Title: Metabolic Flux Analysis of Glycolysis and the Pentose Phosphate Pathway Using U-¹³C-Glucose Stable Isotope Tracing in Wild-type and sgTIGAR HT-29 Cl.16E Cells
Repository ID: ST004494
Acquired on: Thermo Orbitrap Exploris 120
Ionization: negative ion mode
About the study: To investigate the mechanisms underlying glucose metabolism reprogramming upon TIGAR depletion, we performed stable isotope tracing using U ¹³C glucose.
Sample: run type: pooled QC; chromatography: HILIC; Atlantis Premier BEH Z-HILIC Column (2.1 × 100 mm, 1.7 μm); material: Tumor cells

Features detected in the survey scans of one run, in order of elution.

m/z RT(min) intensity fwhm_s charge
111.0087 5.33 3.3e5 2 -
747.0796 5.33 2.9e5 2 1
1004.6470 5.33 2.2e5 2 -
408.0114 5.33 2.2e5 3 -
231.0235 5.34 1.9e6 2 1
318.0766 5.34 1.8e6 4 1
168.0278 5.34 1.5e6 1 -
134.0473 5.34 6.2e5 7 -
306.0766 5.34 4.7e5 4 1
130.0874 5.34 4.6e5 66 -
71.0138 5.34 3.5e5 1 -
753.0530 5.34 2.9e5 2 1
250.0309 5.34 5.8e5 4 -
87.0087 5.34 2.1e5 1 -
809.1551 5.34 1.3e6 2 1
200.9863 5.34 9.7e5 1 -
88.0404 5.34 6.8e5 4 -
421.1576 5.34 6.2e5 2 1
869.0930 5.34 3.2e5 2 -
687.1070 5.34 2.0e5 1 -
731.0712 5.34 1.9e5 2 -
290.0881 5.34 1.9e5 3 -
195.0510 5.35 1.3e6 3 1
231.0986 5.35 1.1e6 2 1
308.0988 5.35 7.6e5 2 1
1022.1539 5.35 6.5e5 2 1
165.0404 5.35 3.6e5 6 -
1044.1358 5.35 2.7e5 2 -
847.1111 5.35 2.4e5 2 1
376.1013 5.35 2.4e5 3 -
709.0889 5.35 1.9e5 2 -
227.9606 5.35 7.5e5 3 -
147.0430 5.35 7.2e5 2 -
114.0561 5.35 4.7e5 11 -
544.0541 5.35 4.6e5 2 -
102.9493 5.35 3.3e5 2 -
156.9965 5.35 3.0e5 2 -
215.9606 5.35 2.8e5 2 -
194.9968 5.35 2.7e5 2 -
147.0522 5.35 2.3e5 2 -
265.1479 5.35 2.0e5 2 -
550.0618 5.36 9.9e5 2 1
353.0368 5.36 6.4e5 2 -
719.0975 5.36 5.6e5 2 -
193.0354 5.36 5.6e5 5 -
184.9708 5.36 5.4e5 2 -
331.0549 5.36 4.6e5 2 -
139.9810 5.36 4.1e5 2 -
316.0610 5.36 3.8e5 2 -
228.0364 5.36 3.1e5 3 -
741.0789 5.36 2.5e5 2 -
757.0526 5.36 2.4e5 1 -
697.1157 5.36 2.3e5 2 -
528.0676 5.36 2.3e5 2 -
506.0855 5.36 2.2e5 2 -
735.0713 5.36 2.2e5 2 -
379.1358 5.36 2.2e5 1 -
166.9603 5.36 2.0e5 2 -
528.0798 5.36 1.6e6 2 1
148.0501 5.36 1.4e6 2 -
133.0143 5.36 1.4e6 3 -
655.0710 5.36 4.7e5 3 -
462.0923 5.36 4.4e5 2 -
74.0248 5.36 3.9e5 13 -
566.0358 5.36 3.1e5 2 -
824.1066 5.36 2.6e5 2 -
823.2216 5.36 2.6e5 1 -
203.0198 5.36 2.1e5 2 -
442.0731 5.37 1.6e6 2 1
204.0513 5.37 1.5e6 2 -
71.0139 5.37 1.4e6 4 -
165.9602 5.37 1.2e6 3 -
203.0866 5.37 9.5e5 3 -
464.0551 5.37 9.3e5 2 1
330.0765 5.37 8.4e5 2 1
375.0188 5.37 8.1e5 2 -
633.0903 5.37 6.5e5 2 -
201.0710 5.37 5.1e5 2 1
129.0194 5.37 4.6e5 3 -
99.9258 5.37 3.6e5 4 -
181.9763 5.37 2.7e5 3 -
830.1007 5.37 2.7e5 2 -
246.9712 5.37 2.6e5 3 -
430.0016 5.37 2.4e5 2 -
152.0024 5.37 2.4e5 2 -
175.0248 5.37 2.1e5 2 -
294.9935 5.37 2.1e5 3 -
284.0888 5.37 2.0e5 2 -
488.1622 5.37 2.0e5 2 -
309.0398 5.37 1.9e5 1 -
372.9633 5.37 1.1e6 2 -
114.0197 5.37 8.9e5 1 -
808.1184 5.37 5.3e5 3 1
332.0559 5.37 4.7e5 2 -
85.0295 5.37 4.4e5 4 -
87.0087 5.37 4.0e5 3 -
200.0565 5.37 4.0e5 2 -
98.0248 5.37 3.6e5 2 -
72.9931 5.37 2.4e5 4 -
131.0350 5.37 2.4e5 3 -
801.2392 5.37 2.2e5 2 -
99.0452 5.37 1.9e5 1 -
89.0244 5.38 8.2e5 4 -
536.0463 5.38 4.8e5 1 -
404.0573 5.38 4.3e5 4 -
619.0744 5.38 3.9e5 1 -
705.0818 5.38 2.7e5 1 -
530.0385 5.38 2.3e5 1 -
727.0633 5.38 2.0e5 1 -
323.0473 5.38 1.7e6 2 -
345.0291 5.38 1.5e6 2 1
514.0642 5.38 7.0e5 2 1
428.0576 5.38 5.5e5 2 -
154.9986 5.38 4.0e5 2 -
691.0662 5.38 3.0e5 1 -
450.0395 5.38 2.0e5 1 -
339.0211 5.38 1.9e5 2 -
114.0197 5.39 1.2e6 2 -
115.9207 5.39 7.1e5 3 -
125.9653 5.39 6.1e5 1 -
168.9894 5.39 5.3e5 6 -
522.0305 5.39 3.3e5 2 -
641.0546 5.39 2.3e5 3 -
500.0486 5.39 6.0e5 2 1
231.9555 5.39 3.8e5 2 -
89.0437 5.39 3.6e5 2 -
361.0031 5.39 2.6e5 2 -
331.0136 5.39 1.5e6 2 1
309.0317 5.39 1.2e6 2 1
143.9759 5.39 6.3e5 2 -
486.0330 5.39 4.6e5 2 1
346.9874 5.39 2.9e5 2 -
677.0506 5.39 2.7e5 2 1
214.0208 5.39 2.3e5 2 -
508.0150 5.40 3.4e5 2 -
663.0350 5.40 2.7e5 1 -
248.9689 5.40 2.1e5 3 -
134.8947 5.40 9.2e5 2 -
154.0122 5.40 6.1e5 2 -
217.0078 5.41 1.7e6 2 1
307.1147 5.41 1.5e6 3 -
259.0129 5.41 9.5e5 5 -
236.0152 5.41 8.6e5 4 1
89.0244 5.41 5.8e5 2 -
136.8917 5.41 3.2e5 4 -
146.9660 5.41 9.9e5 1 -
134.8950 5.41 7.4e5 2 -
318.0184 5.41 3.5e5 5 1
272.0541 5.42 2.1e5 3 -
168.9893 5.42 4.9e5 1 -
392.0923 5.42 2.2e5 2 -
134.8947 5.43 5.3e5 4 -
231.0623 5.43 4.6e5 3 1
280.1038 5.43 3.6e5 3 -
714.2076 5.43 3.5e5 3 1
323.0287 5.43 9.1e5 3 1
357.1038 5.43 5.0e5 3 1
154.0622 5.44 8.1e5 2 1
310.0770 5.44 4.1e5 2 1
261.0728 5.44 4.0e5 3 1
143.9914 5.44 3.4e5 2 -
239.0398 5.44 3.8e5 6 1
114.0561 5.44 2.7e5 8 -
74.0248 5.44 2.6e5 5 -
607.1840 5.44 2.1e5 3 1
146.9660 5.44 1.7e6 2 -
168.9894 5.45 4.3e5 3 -
116.9725 5.45 2.1e5 3 -
243.0623 5.46 5.4e5 2 1
89.0244 5.46 4.9e5 7 -
257.0779 5.46 3.6e5 2 1
203.0231 5.46 2.4e5 13 -
278.0130 5.47 3.2e5 4 1
193.0354 5.47 7.7e5 4 -
143.9915 5.47 5.1e5 2 -
334.1257 5.49 7.7e5 3 1
134.0472 5.49 2.7e5 1 -
116.9286 5.50 1.3e6 11 -
188.0564 5.50 6.8e5 2 1
168.9894 5.50 4.5e5 3 1
305.0231 5.50 4.2e5 8 -
116.9725 5.50 2.7e5 6 -
223.0200 5.51 2.9e5 8 -
410.9874 5.51 2.1e5 7 1
143.9915 5.52 6.6e5 4 -
134.0473 5.52 3.2e5 2 -
154.9474 5.52 2.1e5 9 -
387.0262 5.53 3.2e5 9 -
145.0507 5.53 2.0e5 3 -
195.9058 5.53 3.3e5 11 -
130.0510 5.53 3.0e5 2 -
114.0197 5.54 2.8e5 2 -
272.8832 5.55 2.7e5 10 -
171.0064 5.55 6.9e5 1 -
74.0248 5.56 2.3e5 3 -
221.0043 5.56 2.2e5 2 -
99.0088 5.57 1.3e6 2 1
174.0408 5.57 5.9e5 1 -
216.9446 5.57 4.4e5 1 -
280.0204 5.57 2.0e5 2 -
